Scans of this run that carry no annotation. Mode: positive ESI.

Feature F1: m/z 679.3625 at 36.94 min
184.1147 | 10; 267.3330 | 9; 306.3576 | 11; 424.0812 | 11; 425.4565 | 8
435.3759 | 10; 447.2854 | 9; 449.3756 | 8; 473.4363 | 11; 478.3965 | 9
489.5042 | 22; 509.2192 | 12; 511.5472 | 13; 513.3771 | 11; 521.3490 | 9
548.3755 | 10; 549.4898 | 8; 561.0273 | 13; 581.6392 | 10; 592.8086 | 12
594.1276 | 31; 618.6203 | 12; 620.6125 | 15; 621.6707 | 27; 636.0470 | 8
643.8845 | 9; 661.6326 | 100; 662.5818 | 87

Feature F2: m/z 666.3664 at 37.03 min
223.0519 | 4; 271.2055 | 6; 279.1141 | 8; 335.1768 | 9; 433.1537 | 5
453.1221 | 8; 509.1848 | 40; 565.2475 | 13; 621.3091 | 100

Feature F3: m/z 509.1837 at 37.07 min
223.0296 | 11; 279.1160 | 8; 397.1296 | 4; 453.1702 | 100

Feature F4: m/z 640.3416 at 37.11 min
583.4396 | 4; 584.4714 | 11; 622.4678 | 19; 623.3667 | 100

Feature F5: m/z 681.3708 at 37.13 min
596.2745 | 3; 621.4461 | 100; 622.5433 | 22; 663.6639 | 6

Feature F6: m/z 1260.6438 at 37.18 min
919.6355 | 10; 945.7106 | 14; 950.6892 | 100; 1078.7313 | 5; 1091.0790 | 6
1100.2454 | 4; 1178.7076 | 12; 1186.7933 | 4; 1191.0006 | 13; 1216.8964 | 7

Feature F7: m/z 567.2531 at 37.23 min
272.2053 | 4; 273.2053 | 5; 335.2227 | 5; 336.2306 | 6; 337.2271 | 8
455.2422 | 5; 510.3221 | 29; 511.2608 | 100

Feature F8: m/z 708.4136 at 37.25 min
183.9444 | 21; 184.9820 | 14; 296.1580 | 5; 394.2983 | 5; 449.6651 | 6
463.2718 | 7; 473.0292 | 3; 483.5328 | 4; 485.4265 | 4; 584.2635 | 6
609.7188 | 4; 621.3685 | 100; 622.4748 | 8; 623.3497 | 13; 648.8508 | 8
651.0394 | 9; 663.5183 | 6; 664.5869 | 3; 679.1734 | 4; 686.5034 | 3
689.5895 | 6; 690.5229 | 32; 691.5650 | 11

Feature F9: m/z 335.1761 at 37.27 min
205.0779 | 3; 213.2579 | 4; 215.1713 | 5; 223.0259 | 18; 243.1570 | 39
271.2195 | 24; 277.0952 | 10; 279.0771 | 100; 281.1129 | 8; 305.1791 | 3
317.2562 | 8

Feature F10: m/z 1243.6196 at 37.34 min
509.4065 | 4; 621.4291 | 56; 622.3967 | 100; 623.4884 | 67; 1129.9700 | 5
1158.5874 | 4; 1192.9979 | 4

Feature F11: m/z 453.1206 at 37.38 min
223.0388 | 27; 279.1253 | 7; 397.0962 | 100

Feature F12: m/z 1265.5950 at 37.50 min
643.3497 | 64; 644.3423 | 100; 645.3431 | 56

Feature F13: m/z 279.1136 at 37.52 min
149.0864 | 8; 159.1241 | 4; 167.0452 | 7; 187.1791 | 7; 193.0792 | 4
205.0346 | 41; 215.1039 | 28; 221.1693 | 6; 223.0562 | 100; 224.1541 | 4
225.0972 | 5; 261.1873 | 13

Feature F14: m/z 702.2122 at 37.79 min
206.9959 | 9; 223.1058 | 20; 281.0498 | 6; 297.0310 | 6; 311.1265 | 6
339.3320 | 10; 355.1137 | 15; 364.2138 | 28; 371.0894 | 49; 429.1295 | 52
445.0410 | 100; 485.4435 | 5; 539.6880 | 6; 616.9713 | 12; 641.5955 | 5
643.3672 | 7; 646.2434 | 7; 648.3851 | 8; 649.9510 | 8; 660.3606 | 5
665.5309 | 9; 666.5673 | 20; 667.2973 | 68; 680.0003 | 10; 683.7063 | 20
684.5549 | 17; 685.5516 | 28; 694.2968 | 5

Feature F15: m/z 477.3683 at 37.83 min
109.0933 | 7; 128.9030 | 4; 208.9935 | 5; 279.3194 | 5; 304.1996 | 4
306.3585 | 5; 323.3615 | 5; 357.4401 | 5; 358.3549 | 6; 365.3183 | 6
375.3996 | 4; 387.9590 | 5; 392.1493 | 6; 393.1074 | 6; 408.3277 | 8
410.1780 | 4; 414.7918 | 8; 416.9425 | 15; 419.4437 | 10; 421.4417 | 11
428.3394 | 6; 432.7386 | 6; 435.3556 | 7; 442.5413 | 6; 459.4491 | 100
460.3869 | 53; 461.6692 | 5; 468.9525 | 5

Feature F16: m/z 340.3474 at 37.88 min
256.2549 | 3; 303.3703 | 3; 305.3315 | 41; 322.3570 | 5; 323.3090 | 100
340.3505 | 39

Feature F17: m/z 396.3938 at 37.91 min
128.9741 | 9; 193.1875 | 13; 194.9565 | 9; 207.9305 | 10; 222.9824 | 25
236.2966 | 10; 247.2690 | 8; 249.0347 | 14; 253.2602 | 13; 261.1342 | 8
268.0312 | 19; 284.3256 | 23; 285.2233 | 9; 295.2618 | 8; 296.2946 | 24
306.3065 | 10; 309.0992 | 11; 310.9839 | 21; 312.0875 | 33; 315.3754 | 14
323.2253 | 11; 325.2589 | 17; 338.1129 | 33; 350.2988 | 8; 354.4203 | 12
360.3615 | 28; 378.3115 | 100; 379.3373 | 89

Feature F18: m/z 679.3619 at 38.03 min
184.0063 | 40; 335.2531 | 18; 351.1276 | 13; 356.0675 | 14; 359.3211 | 12
373.3084 | 32; 400.9478 | 17; 421.2151 | 13; 439.0623 | 20; 443.4669 | 19
489.5334 | 32; 559.3720 | 12; 591.2757 | 26; 594.1737 | 82; 595.0793 | 43
595.7479 | 18; 607.9474 | 21; 618.3708 | 14; 619.0006 | 17; 621.4028 | 29
623.4650 | 12; 633.6887 | 18; 635.1480 | 20; 638.4661 | 19; 643.4758 | 25
657.5587 | 29; 661.5415 | 80; 662.4512 | 100

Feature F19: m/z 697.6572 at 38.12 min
221.0468 | 12; 281.2403 | 6; 340.0283 | 5; 371.2769 | 6; 423.1376 | 5
441.2972 | 7; 444.9203 | 5; 454.3641 | 6; 566.6751 | 6; 568.2629 | 5
573.5743 | 13; 577.5580 | 10; 578.6394 | 14; 599.5489 | 100; 600.5591 | 22
611.9971 | 7; 613.3055 | 24; 638.4788 | 17; 639.3831 | 7; 640.2664 | 7
655.2242 | 7; 656.6503 | 5; 662.3192 | 7; 679.2642 | 9; 680.2753 | 27
681.3545 | 15; 687.6418 | 5; 689.4329 | 9

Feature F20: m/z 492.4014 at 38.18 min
270.1948 | 100; 271.3127 | 18; 292.2845 | 4; 447.3949 | 7; 474.3813 | 10
475.2520 | 5

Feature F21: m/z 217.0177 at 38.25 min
111.0436 | 7; 114.0910 | 2; 155.0701 | 34; 157.0975 | 2; 173.0807 | 23
175.1091 | 1; 199.0958 | 5; 217.0177 | 100

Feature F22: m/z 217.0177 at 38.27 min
110.9178 | 10; 114.0075 | 3; 115.1245 | 6; 133.1647 | 8; 135.0624 | 13
147.1078 | 7; 154.9958 | 100; 157.0389 | 59; 157.8570 | 9; 173.1120 | 91
175.2036 | 7; 183.0658 | 4; 189.1202 | 9; 199.1360 | 66; 200.0286 | 5

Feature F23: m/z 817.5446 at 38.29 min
163.1117 | 25; 184.0728 | 29; 198.2420 | 5; 203.1434 | 4; 213.1969 | 3
219.1739 | 100; 240.0335 | 4; 413.3287 | 4; 490.0052 | 3; 490.1031 | 4
509.1157 | 4; 682.4255 | 4

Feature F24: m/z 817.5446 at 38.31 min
219.0764 | 5; 457.3643 | 4; 481.3386 | 6; 576.2661 | 64; 631.3938 | 7
632.3875 | 100; 687.2857 | 4; 688.4843 | 34; 799.6512 | 4; 800.7894 | 3
817.5430 | 6

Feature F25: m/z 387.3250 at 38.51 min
173.1205 | 5; 201.1369 | 100; 202.0618 | 7; 219.1183 | 11; 223.2464 | 3
255.1648 | 5; 299.2055 | 4; 313.2818 | 3; 327.1976 | 5; 330.0872 | 7
341.1700 | 3; 345.0468 | 3; 369.2913 | 35; 370.2542 | 14; 379.3206 | 3

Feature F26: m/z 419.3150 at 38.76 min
71.1028 | 10; 85.0343 | 22; 99.1197 | 4; 113.0346 | 13; 127.0210 | 68
141.0568 | 15; 148.9836 | 7; 261.0919 | 21; 275.0743 | 100; 279.2317 | 4
289.0729 | 23; 293.1804 | 30; 307.2362 | 5; 401.3606 | 4

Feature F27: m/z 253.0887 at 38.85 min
121.0173 | 7; 123.0947 | 6; 129.0233 | 10; 137.1239 | 8; 138.1371 | 13
169.0116 | 11; 171.1805 | 5; 177.1780 | 3; 191.1994 | 4; 193.0741 | 55
194.1306 | 11; 196.2362 | 9; 207.1786 | 20; 209.2660 | 4; 211.0446 | 80
212.0934 | 3; 217.2233 | 8; 235.2590 | 100; 236.1506 | 28

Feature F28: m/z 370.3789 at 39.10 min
109.1013 | 5; 116.9676 | 12; 128.9535 | 11; 137.8492 | 4; 195.0358 | 100
252.9261 | 5; 252.9489 | 3; 266.9322 | 4; 268.9496 | 6; 310.9928 | 4
314.3138 | 5; 322.7053 | 4; 326.2527 | 4; 329.0074 | 11; 352.3570 | 38
353.0398 | 4; 358.9839 | 3

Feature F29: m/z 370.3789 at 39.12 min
136.9298 | 4; 166.1306 | 3; 194.9321 | 4; 203.0815 | 5; 295.2505 | 4
296.2967 | 5; 310.1399 | 5; 313.1727 | 5; 314.3845 | 8; 325.2607 | 3
329.0717 | 19; 342.3970 | 6; 352.3473 | 100; 353.2308 | 21; 355.1845 | 23
362.3264 | 4

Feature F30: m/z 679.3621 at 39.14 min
184.0478 | 17; 279.8716 | 13; 373.2524 | 21; 392.3469 | 8; 407.3405 | 8
418.9547 | 8; 435.2159 | 9; 453.5354 | 10; 503.5681 | 10; 521.4497 | 11
530.1506 | 12; 559.6476 | 12; 571.9290 | 9; 579.4858 | 18; 581.4256 | 14
593.2255 | 16; 594.2684 | 20; 595.0578 | 10; 598.5631 | 16; 619.4571 | 10
622.1909 | 10; 635.2258 | 15; 636.1603 | 16; 642.8532 | 10; 648.7412 | 12
657.5732 | 33; 661.6937 | 83; 662.5721 | 100

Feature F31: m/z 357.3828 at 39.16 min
100.8541 | 11; 114.9254 | 12; 122.9391 | 11; 124.0170 | 8; 134.9442 | 8
149.1555 | 9; 161.0141 | 8; 199.0159 | 11; 203.1297 | 8; 205.1841 | 18
213.1700 | 16; 224.9403 | 8; 231.1101 | 7; 261.3233 | 9; 269.2068 | 9
270.1715 | 13; 273.0905 | 11; 285.0743 | 10; 295.3008 | 13; 310.2654 | 12
311.1805 | 13; 325.2592 | 14; 329.1733 | 19; 339.2626 | 100; 340.1057 | 53
341.1584 | 19; 342.2562 | 15; 348.7619 | 12

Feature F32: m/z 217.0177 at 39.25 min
85.0340 | 3; 98.1028 | 3; 111.0287 | 4; 114.0820 | 5; 114.9472 | 6
129.9700 | 7; 135.1348 | 4; 147.0835 | 4; 155.0425 | 100; 157.0250 | 40
157.9373 | 8; 159.0796 | 8; 172.9971 | 61; 175.0884 | 7; 176.1549 | 3
199.1104 | 88; 199.9543 | 6

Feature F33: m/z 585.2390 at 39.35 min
211.1089 | 22; 340.0002 | 14; 566.4173 | 4; 568.1440 | 100

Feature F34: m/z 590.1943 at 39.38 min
213.1396 | 5; 401.7583 | 4; 425.3595 | 8; 427.3832 | 8; 430.3214 | 4
451.0710 | 8; 459.3578 | 9; 486.4250 | 4; 488.2529 | 8; 489.0134 | 4
498.2015 | 6; 505.1323 | 11; 529.4250 | 8; 530.2902 | 9; 531.4534 | 11
532.2127 | 6; 536.4943 | 6; 537.3519 | 5; 543.9412 | 7; 546.2061 | 13
547.5296 | 20; 554.5191 | 5; 555.6235 | 6; 559.1661 | 10; 571.6495 | 35
572.6638 | 50; 573.4651 | 100; 574.5778 | 11

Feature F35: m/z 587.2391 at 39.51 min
211.1472 | 18; 212.2400 | 5; 213.1771 | 5; 341.0073 | 4; 342.0038 | 13
527.3941 | 4; 529.1813 | 4; 567.6132 | 5; 569.3950 | 29; 570.2610 | 100

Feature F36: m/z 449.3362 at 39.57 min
139.0854 | 7; 165.1528 | 19; 183.0245 | 10; 195.0277 | 8; 195.9611 | 6
261.1784 | 6; 301.3610 | 7; 361.3680 | 11; 364.0453 | 10; 365.1436 | 14
366.8047 | 9; 375.2759 | 11; 377.1170 | 12; 381.3058 | 15; 389.1362 | 46
391.2373 | 26; 392.2690 | 7; 393.2137 | 38; 402.1394 | 6; 403.4347 | 12
405.2345 | 11; 406.2199 | 12; 413.4106 | 14; 417.3428 | 9; 421.4005 | 13
431.4101 | 100; 432.3524 | 27; 433.1313 | 22

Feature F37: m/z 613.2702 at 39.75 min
221.1108 | 14; 287.2522 | 21; 356.1359 | 39; 357.2559 | 35; 359.3184 | 22
386.9743 | 15; 439.3933 | 17; 451.3974 | 17; 462.8003 | 12; 495.2788 | 13
509.5291 | 12; 515.5972 | 15; 528.2922 | 24; 529.2475 | 13; 539.3321 | 14
550.5815 | 27; 551.7720 | 17; 553.8213 | 28; 555.4004 | 25; 567.5188 | 12
570.2159 | 21; 571.2449 | 26; 577.6182 | 16; 578.5690 | 16; 590.6552 | 25
595.4731 | 100; 596.6046 | 87; 605.0347 | 50

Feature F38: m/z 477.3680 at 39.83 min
109.0982 | 7; 123.1400 | 7; 206.2359 | 6; 221.1280 | 6; 251.2742 | 6
291.2910 | 4; 293.2466 | 5; 296.3112 | 5; 344.3827 | 5; 359.3997 | 5
365.3465 | 7; 370.2387 | 5; 378.4254 | 7; 393.1364 | 8; 399.4903 | 7
401.3277 | 5; 417.3184 | 19; 419.2847 | 16; 420.4638 | 13; 423.3711 | 6
431.4149 | 12; 432.4754 | 34; 433.9604 | 12; 442.4315 | 5; 450.5021 | 5
459.4373 | 100; 460.5469 | 27; 461.4976 | 7

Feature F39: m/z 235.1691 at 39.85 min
98.0883 | 3; 113.0210 | 3; 123.8917 | 6; 125.0116 | 4; 129.0394 | 9
137.1109 | 4; 151.0550 | 3; 159.0532 | 3; 161.1294 | 3; 165.0991 | 5
174.1950 | 4; 175.0164 | 23; 177.1653 | 7; 179.0467 | 74; 180.0140 | 3
189.2344 | 17; 190.1371 | 3; 191.1090 | 18; 193.0432 | 84; 199.1586 | 6
207.1360 | 5; 217.1750 | 100; 218.1271 | 17; 218.9955 | 5

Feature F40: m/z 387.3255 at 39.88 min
97.9703 | 4; 135.1042 | 3; 169.0567 | 4; 173.1016 | 4; 185.1489 | 3
187.1225 | 3; 195.0889 | 3; 201.0770 | 100; 202.0198 | 17; 217.1758 | 5
233.1235 | 7; 243.1997 | 6; 255.1708 | 6; 291.9474 | 4; 302.2242 | 7
309.3657 | 4; 313.3480 | 4; 321.3848 | 3; 324.2360 | 3; 329.2868 | 5
331.2950 | 7; 351.3829 | 7; 352.4072 | 4; 369.3408 | 30; 370.3582 | 24

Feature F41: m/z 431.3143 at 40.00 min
98.9837 | 100; 125.1329 | 4; 128.9534 | 7; 149.0231 | 30; 164.9214 | 4
202.1763 | 4; 206.9762 | 4; 208.9524 | 17; 210.9504 | 11; 226.9392 | 3
284.3249 | 4; 323.1689 | 3; 343.0134 | 5

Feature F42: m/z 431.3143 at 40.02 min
85.0850 | 7; 98.9990 | 7; 125.0295 | 73; 139.1459 | 6; 141.0830 | 22
208.9167 | 6; 273.2036 | 14; 287.1554 | 4; 289.2026 | 23; 291.1769 | 15
307.1528 | 45; 311.3125 | 5; 312.3784 | 6; 318.9362 | 34; 320.9065 | 100
322.0873 | 7; 343.0029 | 18; 344.0644 | 5; 346.9413 | 5; 348.8547 | 6
371.2080 | 12; 373.1971 | 6; 375.1993 | 5; 387.1205 | 5; 395.4300 | 6
403.9416 | 7; 413.3674 | 36; 414.3422 | 11

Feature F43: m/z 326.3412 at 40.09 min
174.9600 | 6; 183.1075 | 7; 195.0294 | 13; 197.1478 | 5; 198.1819 | 5
209.0631 | 4; 241.1140 | 6; 242.0929 | 7; 250.9587 | 100; 253.2913 | 7
267.2740 | 8; 281.2541 | 5; 282.2361 | 5; 284.1592 | 11; 285.1164 | 4
308.3122 | 60; 309.3510 | 28

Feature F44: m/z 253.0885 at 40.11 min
59.0532 | 6; 123.0915 | 6; 128.9236 | 3; 136.9496 | 5; 138.1464 | 6
155.1636 | 3; 165.0498 | 4; 169.0224 | 11; 175.1326 | 13; 177.0822 | 4
192.9561 | 36; 195.0819 | 33; 196.2080 | 16; 197.0693 | 10; 207.1566 | 11
211.0162 | 70; 217.1445 | 21; 225.1632 | 5; 235.1615 | 100; 236.1335 | 9

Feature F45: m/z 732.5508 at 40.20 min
183.9584 | 100; 452.8547 | 3; 514.8600 | 5; 547.3599 | 4; 591.6890 | 4
647.3015 | 4; 673.7003 | 7; 687.5254 | 4; 689.8005 | 4; 714.6885 | 13
715.6991 | 5

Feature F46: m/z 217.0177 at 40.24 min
108.1052 | 1; 111.0437 | 9; 114.0910 | 2; 129.0564 | 2; 155.0701 | 25
157.0965 | 3; 173.0807 | 20; 174.0669 | 1; 199.0967 | 4; 211.9701 | 1
217.0179 | 100

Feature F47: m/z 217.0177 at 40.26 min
83.0621 | 4; 111.0140 | 10; 114.0386 | 10; 115.1400 | 5; 129.0244 | 24
155.0086 | 70; 157.0965 | 47; 158.0779 | 10; 171.0303 | 7; 173.0816 | 100
175.1000 | 14; 189.1148 | 6; 199.0720 | 86

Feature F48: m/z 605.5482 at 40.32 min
247.2290 | 12; 265.2240 | 64; 266.2144 | 23; 267.2950 | 39; 304.0850 | 10
321.3849 | 15; 415.3329 | 11; 448.2869 | 13; 463.2152 | 10; 487.2860 | 14
493.8968 | 16; 520.3400 | 18; 521.2512 | 38; 523.4800 | 14; 531.4054 | 18
543.2584 | 24; 544.7449 | 17; 545.6607 | 18; 546.5223 | 16; 547.3929 | 22
548.2963 | 11; 549.5987 | 30; 562.2136 | 31; 570.6462 | 18; 578.6775 | 15
587.4861 | 100; 588.4243 | 48; 589.0270 | 19

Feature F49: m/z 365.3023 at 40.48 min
97.0951 | 6; 99.0808 | 4; 123.1010 | 4; 137.1147 | 5; 150.9994 | 6
157.1015 | 5; 158.0517 | 5; 187.1284 | 3; 191.2004 | 3; 194.0698 | 3
219.1402 | 3; 221.1856 | 5; 234.2121 | 4; 239.1050 | 3; 253.2553 | 6
276.2738 | 3; 277.2574 | 13; 287.3033 | 3; 305.1489 | 17; 324.2820 | 6
329.3321 | 9; 347.3458 | 100; 348.3727 | 19

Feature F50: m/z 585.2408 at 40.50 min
137.1217 | 8; 159.0549 | 6; 194.9895 | 6; 211.1657 | 11; 287.1098 | 6
354.9040 | 6; 364.2707 | 6; 431.2473 | 5; 433.3392 | 8; 453.0690 | 8
465.2863 | 8; 472.3942 | 14; 473.4022 | 20; 500.7134 | 29; 514.5388 | 8
522.5286 | 6; 524.2867 | 12; 525.4525 | 35; 527.2462 | 31; 539.5280 | 8
540.9858 | 14; 541.8569 | 19; 543.2498 | 6; 549.3110 | 12; 567.4083 | 68
568.2897 | 100; 569.1862 | 7; 576.3402 | 16

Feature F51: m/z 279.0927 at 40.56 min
123.0478 | 10; 139.0709 | 3; 149.0148 | 23; 151.1209 | 4; 165.0304 | 4
167.0124 | 21; 178.9796 | 4; 195.1331 | 3; 204.1039 | 5; 205.0466 | 100
207.1654 | 4; 219.0496 | 8; 221.1878 | 6; 223.1718 | 9; 233.9630 | 8
234.8318 | 6; 244.2870 | 10; 261.2919 | 44; 262.2549 | 11

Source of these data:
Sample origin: Homo sapiens
Instrument: LTQ Orbitrap Velos
Time: 7 hours
Material: Calu-3 2B4 cells
Method: lipidomics, positive mode
Treatment: icMERS-CoV infection
Project: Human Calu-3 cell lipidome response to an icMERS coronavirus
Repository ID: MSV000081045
